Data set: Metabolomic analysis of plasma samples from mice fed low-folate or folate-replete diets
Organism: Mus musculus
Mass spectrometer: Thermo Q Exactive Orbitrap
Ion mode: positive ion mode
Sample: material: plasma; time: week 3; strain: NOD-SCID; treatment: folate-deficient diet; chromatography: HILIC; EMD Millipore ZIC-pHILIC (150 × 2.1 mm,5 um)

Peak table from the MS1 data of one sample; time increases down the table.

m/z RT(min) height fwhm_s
746.568 3.77 7.4e4 28
210.113 3.77 7.3e4 22
156.088 3.79 1.7e5 12
900.799 3.79 1.1e5 92
180.088 3.79 8.9e4 11
394.189 3.79 7.8e4 14
130.032 3.79 7.6e4 12
197.090 3.79 7.5e4 16
84.508 3.81 1.9e5 13
205.118 3.81 1.5e5 37
312.130 3.81 1.2e5 16
89.618 3.81 1.2e5 17
241.093 3.81 9.1e4 8
302.171 3.81 8.3e4 36
168.066 3.83 6.7e5 13
219.134 3.83 3.8e5 24
151.061 3.83 2.0e5 12
132.102 3.83 1.8e5 23
359.131 3.83 1.4e5 36
210.124 3.83 1.3e5 20
314.195 3.83 1.2e5 68
109.076 3.83 1.1e5 99
902.814 3.83 7.8e4 56
124.039 3.85 3.3e5 19
212.011 3.85 1.3e5 10
143.034 3.85 1.2e5 26
261.121 3.85 1.2e5 80
253.079 3.85 9.5e4 23
167.101 3.85 7.4e4 23
383.217 3.87 7.3e5 198
150.055 3.87 4.5e5 13
84.056 3.87 1.1e5 17
84.620 3.87 8.7e4 13
164.092 3.89 5.3e5 16
209.102 3.89 5.2e5 31
84.508 3.89 1.8e5 6
282.010 3.89 1.3e5 13
174.076 3.89 9.8e4 65
226.128 3.89 8.3e4 23
234.918 3.89 7.7e4 14
146.081 3.91 7.1e5 18
231.134 3.91 2.7e5 26
621.564 3.91 1.5e5 5
151.087 3.91 1.2e5 161
202.017 3.91 1.2e5 13
319.138 3.91 1.2e5 41
774.597 3.91 7.6e4 47
191.092 3.93 7.9e4 23
873.772 3.93 7.7e4 7
103.087 3.97 3.3e5 14
90.066 3.97 1.5e5 6
97.076 3.97 1.2e5 44
432.281 3.97 1.2e5 31
142.098 3.97 9.5e4 37
255.134 3.97 9.1e4 42
118.094 3.97 7.3e4 10
87.511 3.99 1.5e5 13
174.113 3.99 9.5e4 30
349.713 3.99 8.4e4 34
195.138 3.99 8.1e4 20
251.000 3.99 7.9e4 37
177.055 3.99 7.2e4 22
253.093 4.01 2.7e5 13
245.113 4.01 1.4e5 24
120.066 4.01 1.3e5 17
276.180 4.01 1.2e5 30
396.916 4.01 9.8e4 91
137.046 4.03 6.3e5 17
206.081 4.03 4.9e5 14
276.196 4.03 4.5e5 190
400.244 4.03 3.7e5 196
156.102 4.03 1.9e5 28
786.657 4.03 9.9e4 18
829.753 4.03 8.4e4 18
268.104 4.05 6.2e5 22
169.061 4.05 3.2e5 25
212.175 4.05 1.4e5 36
257.981 4.05 1.3e5 11
872.768 4.05 1.1e5 128
336.180 4.05 9.3e4 73
188.071 4.05 8.9e4 8
317.181 4.07 2.0e5 30
876.798 4.07 1.6e5 140
197.129 4.09 4.2e5 37
370.354 4.09 1.9e5 132
90.066 4.09 1.5e5 6
304.186 4.09 1.3e5 60
89.618 4.09 1.1e5 17
200.128 4.09 9.2e4 35
115.075 4.09 8.2e4 61
383.229 4.09 7.8e4 40
144.102 4.11 1.1e5 65
345.213 4.11 8.3e4 12
74.060 4.13 2.5e5 37
136.076 4.13 2.3e5 25
262.201 4.13 1.7e5 14
405.199 4.13 1.6e5 114
139.075 4.15 1.2e5 40
180.102 4.15 1.1e5 69
85.076 4.17 2.8e5 6
257.113 4.17 2.5e5 24
456.235 4.17 1.3e5 71
182.081 4.17 1.3e5 36
212.011 4.19 1.0e5 14
92.008 4.19 9.6e4 17
887.562 4.19 9.3e4 68
188.165 4.19 8.7e4 36
361.208 4.21 2.3e5 35
212.178 4.21 1.6e5 56
212.081 4.21 1.5e5 25
230.102 4.21 7.4e4 26
273.155 4.21 7.2e4 31
112.051 4.23 2.7e5 19
224.092 4.23 2.3e5 24
178.086 4.23 1.0e5 18
89.618 4.23 9.9e4 12
840.733 4.23 7.3e4 11
258.108 4.25 1.2e5 19
159.113 4.25 1.1e5 25
192.065 4.25 1.0e5 19
843.070 4.25 9.1e4 22
172.097 4.27 5.2e5 34
123.092 4.27 1.4e5 148
174.055 4.27 8.0e4 19
119.086 4.27 7.6e4 59
362.228 4.27 7.5e4 30
210.076 4.29 2.3e5 20
192.131 4.29 7.3e4 23
212.128 4.31 9.8e4 45
186.087 4.31 8.7e4 19
314.091 4.33 6.8e5 22
129.066 4.33 1.7e5 25
285.156 4.33 1.7e5 28
100.112 4.33 8.0e4 30
92.045 4.33 7.8e4 59
98.071 4.35 5.6e5 5
180.077 4.35 2.9e5 16
874.784 4.35 1.9e5 111
291.174 4.35 1.6e5 29
154.063 4.35 1.5e5 12
263.160 4.35 1.4e5 19
279.186 4.35 1.0e5 31
84.056 4.35 9.9e4 31
420.332 4.35 9.4e4 20
232.129 4.35 8.9e4 37
365.207 4.37 4.3e5 207
150.027 4.37 2.2e5 295
191.103 4.37 1.7e5 20
270.181 4.37 1.3e5 18
842.736 4.37 1.2e5 20
163.108 4.37 1.1e5 17
146.118 4.37 7.3e4 19
112.062 4.39 4.2e5 13
90.066 4.39 1.3e5 24
391.960 4.39 1.1e5 75
227.102 4.39 1.0e5 19
199.144 4.39 8.0e4 17
126.066 4.41 8.3e5 20
173.092 4.41 2.6e5 34
271.092 4.41 2.5e5 17
212.176 4.41 1.7e5 38
112.039 4.41 1.5e5 7
259.148 4.41 1.2e5 53
180.066 4.41 1.1e5 19
197.092 4.41 1.1e5 42
271.166 4.41 9.1e4 67
151.112 4.41 8.2e4 10
169.134 4.41 7.6e4 18
136.062 4.43 8.4e5 16
123.057 4.43 2.7e5 22
428.250 4.43 1.5e5 74
134.118 4.43 9.6e4 24
312.153 4.43 9.4e4 26
91.971 4.43 8.0e4 60
344.217 4.45 1.8e5 56
214.119 4.45 1.3e5 38
192.102 4.45 1.1e5 23
242.113 4.45 1.0e5 22
226.119 4.45 1.0e5 42
192.888 4.45 9.0e4 20
258.145 4.47 8.1e5 60
160.097 4.47 3.7e5 34
161.096 4.47 1.2e5 6
165.102 4.47 8.4e4 55
257.149 4.49 3.4e5 191
230.106 4.49 1.5e5 13
277.199 4.49 9.9e4 136
154.123 4.51 1.3e5 35
137.069 4.51 1.0e5 11
124.076 4.51 9.4e4 19
91.971 4.51 9.2e4 6
98.060 4.51 8.6e4 60
137.071 4.51 7.5e4 16
260.160 4.51 7.3e4 17
112.076 4.51 7.2e4 8
142.086 4.53 6.8e5 72
203.091 4.53 4.9e5 28
217.118 4.53 3.0e5 31
243.084 4.53 1.4e5 31
353.207 4.53 1.4e5 158
